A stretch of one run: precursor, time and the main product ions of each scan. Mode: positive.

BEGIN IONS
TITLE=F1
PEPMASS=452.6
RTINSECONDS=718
179.0 8
189.1 7
205.7 8
215.2 7
215.3 7
216.9 7
252.3 9
254.3 6
256.3 8
261.1 8
318.7 9
336.9 7
369.2 8
404.2 9
406.9 7
414.3 11
450.3 8
450.4 7
452.3 6
452.4 8
452.5 8
452.6 100
END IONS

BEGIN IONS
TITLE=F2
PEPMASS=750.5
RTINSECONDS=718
227.0 20
270.4 6
319.2 6
325.1 6
329.3 7
335.7 6
363.0 8
542.5 6
624.9 6
646.7 7
653.4 7
704.9 6
709.5 100
710.5 35
711.5 57
712.5 19
746.9 30
747.3 6
747.9 28
748.0 6
748.7 6
749.0 11
END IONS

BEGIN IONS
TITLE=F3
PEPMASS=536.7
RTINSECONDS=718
159.0 8
201.0 8
227.0 25
240.3 12
254.3 14
254.4 8
257.3 10
266.0 9
282.3 12
309.3 8
337.0 9
360.3 8
385.2 9
453.8 8
521.6 8
533.4 8
533.9 9
534.6 13
534.7 11
536.7 100
536.7 8
536.8 10
END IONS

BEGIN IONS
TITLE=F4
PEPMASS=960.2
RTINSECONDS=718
137.1 6
157.0 7
159.0 16
219.1 6
227.0 34
243.0 6
363.0 9
404.6 6
431.0 7
465.3 6
466.6 6
473.3 6
480.6 100
481.6 24
502.5 6
523.7 6
584.0 7
614.8 6
827.8 6
828.8 6
906.9 6
914.9 6
END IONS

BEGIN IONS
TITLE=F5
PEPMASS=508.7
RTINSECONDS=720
144.9 4
172.9 4
240.8 4
254.3 4
256.3 4
256.3 4
267.3 5
279.2 4
304.9 4
321.3 4
337.0 4
371.2 7
375.0 4
378.9 4
471.4 4
481.0 4
505.4 4
505.6 6
506.6 4
506.6 9
508.3 4
508.6 100
END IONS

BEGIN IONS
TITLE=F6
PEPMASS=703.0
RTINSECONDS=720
91.0 9
93.7 11
130.0 8
159.0 9
159.0 33
175.6 8
227.0 100
228.0 19
315.2 8
345.2 8
363.0 43
431.0 100
432.0 10
441.3 8
494.6 8
499.0 15
567.0 11
568.0 9
663.5 9
670.5 7
699.1 8
699.6 12
END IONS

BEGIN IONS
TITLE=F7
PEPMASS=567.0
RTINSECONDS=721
159.0 39
210.1 8
227.0 100
228.0 11
255.3 8
282.3 15
283.3 9
283.9 8
294.9 17
300.2 8
362.9 69
363.0 9
363.9 11
430.9 48
498.9 12
510.6 11
520.6 10
522.6 12
523.0 8
563.8 9
565.4 11
566.6 20
END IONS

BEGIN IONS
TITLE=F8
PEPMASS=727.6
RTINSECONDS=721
191.1 3
217.1 3
227.0 11
245.1 3
249.2 4
320.9 5
430.9 3
524.8 3
657.6 3
660.8 3
667.0 3
685.4 100
686.4 51
687.4 16
688.4 4
698.4 3
725.4 4
725.5 4
727.5 40
727.6 3
727.8 3
728.0 31
END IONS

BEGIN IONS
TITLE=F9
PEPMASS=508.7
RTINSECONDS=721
159.0 3
200.2 3
220.2 3
256.3 3
258.3 3
270.3 3
272.2 3
279.5 3
284.8 3
317.2 4
336.9 3
346.4 3
362.9 5
371.2 4
373.0 3
426.2 4
440.1 3
467.0 3
505.5 5
506.5 3
508.3 3
508.6 100
END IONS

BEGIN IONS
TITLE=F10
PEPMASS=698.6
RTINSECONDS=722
159.0 27
208.0 9
226.9 100
311.3 15
312.3 9
347.7 8
353.1 9
362.9 27
366.3 8
430.9 64
498.7 9
498.9 35
515.9 10
547.3 10
566.9 34
632.6 10
634.9 18
669.5 14
696.0 9
698.5 59
698.6 9
699.0 36
END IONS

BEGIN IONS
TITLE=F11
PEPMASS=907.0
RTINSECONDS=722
118.1 10
159.0 13
227.0 100
227.0 9
236.4 10
294.9 17
362.9 33
430.9 10
467.5 13
498.9 19
566.1 9
581.2 15
607.3 9
631.3 14
634.9 30
685.4 10
702.9 21
770.9 11
804.8 12
903.6 28
903.6 10
906.8 14
END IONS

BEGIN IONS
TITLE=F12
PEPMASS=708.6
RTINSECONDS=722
159.0 11
216.9 12
227.0 24
264.3 10
383.1 24
430.9 12
439.2 40
495.3 69
496.3 66
551.3 79
552.3 18
607.4 14
608.4 12
663.4 68
664.4 10
664.5 46
665.5 15
698.3 10
704.8 13
705.5 9
706.2 10
708.5 100
END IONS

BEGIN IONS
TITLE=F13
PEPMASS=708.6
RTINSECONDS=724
227.0 6
307.1 7
383.1 8
439.2 28
440.2 14
480.7 4
495.3 100
496.3 32
497.3 10
551.3 83
552.3 20
553.3 9
607.4 20
608.4 11
642.6 4
663.3 4
663.5 59
664.5 45
665.5 12
705.5 9
706.2 4
708.5 93
END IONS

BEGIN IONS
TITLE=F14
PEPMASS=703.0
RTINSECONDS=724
159.0 41
227.0 100
228.0 8
292.0 7
294.9 24
362.9 41
430.9 65
431.9 10
495.3 21
496.3 7
498.7 7
498.9 26
551.3 9
566.9 13
607.4 8
634.9 7
663.5 18
686.4 8
700.0 8
700.5 7
701.0 9
701.4 34
END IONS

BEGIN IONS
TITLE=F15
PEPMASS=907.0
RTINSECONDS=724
51.2 11
227.0 100
241.2 19
243.9 10
245.1 17
245.2 10
249.2 20
294.9 15
362.9 32
430.9 34
439.1 10
498.9 16
549.3 11
566.9 20
575.3 10
587.3 12
625.3 10
634.9 24
686.4 13
703.9 11
770.9 25
903.6 12
END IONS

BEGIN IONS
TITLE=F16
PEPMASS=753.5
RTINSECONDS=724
97.1 5
159.0 8
226.8 5
227.0 7
262.2 6
280.2 5
362.9 5
371.2 5
430.9 11
447.9 6
523.2 5
582.4 5
685.4 100
686.4 64
687.4 14
709.4 36
710.4 21
711.4 31
712.4 15
726.5 6
751.5 5
753.4 16
END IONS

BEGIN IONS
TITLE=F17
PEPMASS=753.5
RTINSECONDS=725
94.1 5
227.0 6
362.9 3
379.9 3
419.7 2
430.9 5
447.9 3
634.9 3
685.4 100
686.1 3
686.4 42
687.4 14
688.5 4
703.5 4
709.4 27
710.4 9
711.4 11
712.4 11
712.6 2
713.4 4
750.5 3
753.4 12
END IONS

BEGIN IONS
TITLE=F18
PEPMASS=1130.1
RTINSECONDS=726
159.0 3
226.9 7
227.0 3
296.9 3
367.3 3
379.9 4
430.9 3
431.9 5
466.5 100
466.9 3
467.5 35
468.5 11
469.5 3
566.9 3
592.3 3
685.4 6
770.8 4
781.6 7
782.6 3
855.9 3
1040.7 3
1130.0 12
END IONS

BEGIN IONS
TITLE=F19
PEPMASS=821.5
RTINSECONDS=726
118.0 6
154.1 4
159.1 5
161.1 14
162.1 5
163.1 5
227.0 14
228.0 6
242.9 4
243.9 4
294.9 5
489.3 5
498.9 7
515.9 4
517.9 4
685.4 100
686.4 57
687.4 13
785.5 4
786.0 5
818.6 5
821.6 6
END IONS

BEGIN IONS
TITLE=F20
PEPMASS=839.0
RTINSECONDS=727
90.2 10
115.1 10
159.0 23
173.1 49
174.1 13
175.2 27
178.2 9
179.1 11
227.0 100
228.0 9
295.0 11
311.3 10
363.0 49
431.0 33
499.0 11
567.0 39
569.0 13
636.0 10
686.5 10
699.1 12
703.0 39
756.6 10
END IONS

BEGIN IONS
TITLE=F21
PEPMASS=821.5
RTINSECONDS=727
122.1 6
129.1 6
156.2 5
157.0 6
157.1 7
161.1 15
162.2 12
227.0 13
253.9 7
263.2 6
291.8 8
469.3 5
479.4 7
488.4 6
499.0 9
538.3 5
539.3 8
685.5 100
686.5 62
687.6 20
721.6 6
818.7 12
END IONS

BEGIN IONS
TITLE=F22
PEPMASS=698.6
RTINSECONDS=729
63.1 11
129.1 9
156.6 10
157.9 9
159.0 13
227.0 100
311.3 15
312.4 12
330.8 14
363.0 26
431.0 41
499.0 17
500.0 10
567.0 46
568.0 10
632.7 10
635.0 10
635.1 9
694.7 9
695.6 11
698.6 32
698.8 10
END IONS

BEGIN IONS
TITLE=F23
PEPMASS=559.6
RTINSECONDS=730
218.9 4
219.1 5
227.0 12
249.2 5
353.2 4
353.9 5
354.9 4
362.9 9
386.2 5
422.8 5
426.2 4
442.1 4
516.5 4
556.3 5
556.7 5
557.4 6
557.5 7
557.5 6
559.3 5
559.4 19
559.5 100
559.8 4
END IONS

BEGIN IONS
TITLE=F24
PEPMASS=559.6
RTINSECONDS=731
159.0 3
184.9 3
218.5 3
218.9 3
227.0 4
285.9 3
289.9 3
294.9 3
352.9 6
389.0 3
420.9 4
434.9 3
441.1 2
446.9 3
465.4 3
488.9 3
516.0 3
516.5 4
518.5 3
524.9 3
559.4 18
559.5 100
END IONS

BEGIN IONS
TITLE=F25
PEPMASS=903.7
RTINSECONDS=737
159.0 36
226.9 100
227.9 13
267.2 8
353.1 7
362.9 32
385.2 10
430.9 48
498.9 17
519.2 8
565.2 11
566.9 9
567.9 8
602.5 8
634.9 18
635.5 7
702.9 15
770.8 21
838.8 10
901.7 9
902.1 7
903.6 26
END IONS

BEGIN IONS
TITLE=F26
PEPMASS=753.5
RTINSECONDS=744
94.1 14
227.0 44
235.1 14
271.2 12
362.9 15
379.9 16
447.9 15
467.6 14
548.3 14
566.9 16
634.9 13
684.6 15
685.4 20
686.4 24
703.9 17
709.4 82
710.4 89
711.4 100
712.4 30
749.9 20
750.5 15
751.4 17
END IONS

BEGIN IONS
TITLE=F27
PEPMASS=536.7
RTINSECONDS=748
58.4 8
115.2 11
156.6 10
188.1 8
214.2 7
227.0 13
231.0 8
266.0 9
269.0 9
277.9 7
326.9 7
330.8 7
340.3 7
341.4 8
493.6 10
494.5 13
533.6 8
533.8 13
534.3 7
534.6 16
536.6 74
536.6 100
END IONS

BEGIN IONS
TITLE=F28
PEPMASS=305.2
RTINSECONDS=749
62.2 6
91.1 5
110.1 6
113.1 6
167.0 6
194.1 6
227.0 6
235.0 5
235.1 4
259.1 5
260.2 7
263.1 5
286.2 5
296.5 6
300.7 6
303.1 5
303.1 5
303.2 6
305.1 5
305.2 100
305.2 12
END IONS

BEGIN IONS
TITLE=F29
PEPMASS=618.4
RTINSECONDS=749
175.1 18
219.1 11
235.2 11
315.1 64
316.1 12
317.1 69
318.1 30
333.1 100
334.1 28
335.1 38
336.1 19
356.1 11
521.2 51
522.2 27
523.2 22
524.2 16
524.3 11
564.2 13
577.3 94
578.3 23
579.3 36
615.5 14
END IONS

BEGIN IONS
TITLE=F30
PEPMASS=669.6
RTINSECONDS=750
159.0 22
160.0 7
191.2 8
227.0 100
232.5 7
266.0 7
283.3 10
311.3 12
337.1 8
362.9 27
366.9 7
430.9 18
498.9 19
530.9 8
566.9 9
602.2 11
666.6 11
666.6 7
667.4 17
667.6 7
669.5 16
670.0 15
END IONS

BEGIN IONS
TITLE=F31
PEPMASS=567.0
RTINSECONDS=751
55.8 9
129.0 7
159.0 65
227.0 100
228.0 7
229.0 10
268.3 6
270.3 7
289.0 7
295.0 25
296.0 11
361.2 7
363.0 83
364.0 13
431.0 48
499.0 24
528.6 7
563.9 6
564.7 7
565.5 10
566.7 6
567.0 9
END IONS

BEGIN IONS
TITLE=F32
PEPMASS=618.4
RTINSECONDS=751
269.6 7
299.1 15
301.1 9
315.1 100
316.1 24
317.1 39
333.1 64
334.1 13
335.1 22
336.1 8
356.1 12
505.3 11
521.3 75
522.3 26
523.3 31
524.3 27
562.3 11
577.4 85
578.4 47
579.4 50
580.4 13
584.5 7
END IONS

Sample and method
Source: Cyanobacteria
Acquired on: maXis
Study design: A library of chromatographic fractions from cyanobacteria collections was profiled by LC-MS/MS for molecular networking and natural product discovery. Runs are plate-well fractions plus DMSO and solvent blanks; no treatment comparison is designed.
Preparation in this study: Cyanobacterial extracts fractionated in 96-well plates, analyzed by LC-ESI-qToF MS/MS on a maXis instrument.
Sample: method: LC-ESI-qToF MS/MS, maXis
Data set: Cyanobacteria
Repository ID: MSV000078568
